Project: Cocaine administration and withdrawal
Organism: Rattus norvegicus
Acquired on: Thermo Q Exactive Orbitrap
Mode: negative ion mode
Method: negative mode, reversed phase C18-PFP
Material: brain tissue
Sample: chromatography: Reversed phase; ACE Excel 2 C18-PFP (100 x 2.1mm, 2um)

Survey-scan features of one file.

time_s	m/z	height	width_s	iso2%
340	618.5	1.3e4	4	-
340	339.3	1.3e4	3	-
340	709.6	9.3e3	4	-
340	969.2	8.9e3	7	-
340	808.0	8.0e3	3	-
340	946.9	7.4e3	3	-
340	700.8	6.6e3	3	-
340	678.3	6.2e3	4	-
340	523.4	5.9e3	3	-
341	808.6	2.9e4	6	-
341	910.4	2.0e4	4	-
341	972.6	1.7e4	10	-
341	823.5	1.4e4	1	-
341	831.0	1.4e4	2	-
341	784.6	1.1e4	4	-
341	759.0	1.1e4	4	-
341	666.7	9.5e3	3	-
341	818.7	9.0e3	9	-
341	407.4	7.7e3	5	-
341	880.5	6.6e3	13	-
341	820.3	5.4e3	5	-
341	594.0	1.9e4	2	-
341	393.6	1.2e4	3	-
341	183.2	9.6e3	8	-
341	829.4	9.6e3	5	-
341	730.9	9.0e3	4	-
341	426.4	8.8e3	4	-
341	987.1	8.4e3	5	-
341	677.3	8.0e3	7	-
341	906.8	6.5e3	5	-
341	951.6	6.5e3	2	-
341	641.7	6.3e3	2	-
341	581.3	5.1e3	4	-
342	928.3	1.8e4	4	-
342	980.9	1.6e4	5	-
342	762.6	1.5e4	2	-
342	962.6	1.4e4	4	-
342	953.9	1.3e4	3	-
342	943.5	1.3e4	4	-
342	637.0	1.2e4	4	-
342	955.3	1.1e4	3	-
342	908.7	1.1e4	10	-
342	251.2	9.8e3	4	-
342	992.1	9.6e3	6	-
342	684.9	9.4e3	7	-
342	932.0	9.3e3	3	-
342	229.1	8.8e3	3	-
342	881.2	7.0e3	4	-
342	995.2	6.2e3	4	-
342	844.5	5.8e3	2	-
342	588.2	5.6e3	3	-
342	734.9	5.3e3	3	-
342	934.1	1.4e4	6	-
342	944.9	1.1e4	4	-
342	807.3	8.6e3	4	-
342	706.3	8.1e3	2	-
342	821.5	7.9e3	5	-
342	995.9	6.8e3	5	-
342	352.4	5.0e3	2	-
342	896.9	2.1e4	3	-
342	790.7	1.7e4	6	-
342	687.7	9.8e3	8	-
342	201.2	8.6e3	4	-
342	699.6	7.4e3	13	-
342	923.4	6.6e3	3	-
342	749.7	6.1e3	7	-
342	990.2	5.8e3	4	-
343	808.8	1.9e4	4	-
343	689.6	1.5e4	6	-
343	335.4	1.4e4	3	-
343	543.7	1.3e4	3	-
343	963.7	9.9e3	6	-
343	720.5	7.8e3	7	-
343	600.9	7.1e3	3	-
343	591.8	6.4e3	10	-
343	815.0	5.5e3	8	-
343	653.1	4.9e3	4	-
343	836.6	2.8e4	10	-
343	584.0	2.2e4	3	-
343	336.5	1.2e4	5	-
343	536.3	9.5e3	5	-
343	307.4	8.0e3	2	-
343	602.4	7.5e3	4	-
343	578.3	7.4e3	5	-
343	546.2	5.7e3	3	-
344	583.7	3.0e4	3	-
344	817.7	8.3e3	7	-
344	963.2	8.1e3	3	-
344	615.3	6.8e3	2	-
344	304.4	6.5e3	5	-
344	574.4	6.3e3	4	-
344	349.2	5.2e3	3	-
344	421.4	1.2e4	8	-
344	826.4	9.9e3	5	-
344	583.3	9.8e3	3	-
344	353.4	8.9e3	4	-
344	666.1	8.8e3	5	-
344	732.7	7.9e3	6	-
344	457.4	6.8e3	9	-
344	703.8	6.0e3	10	-
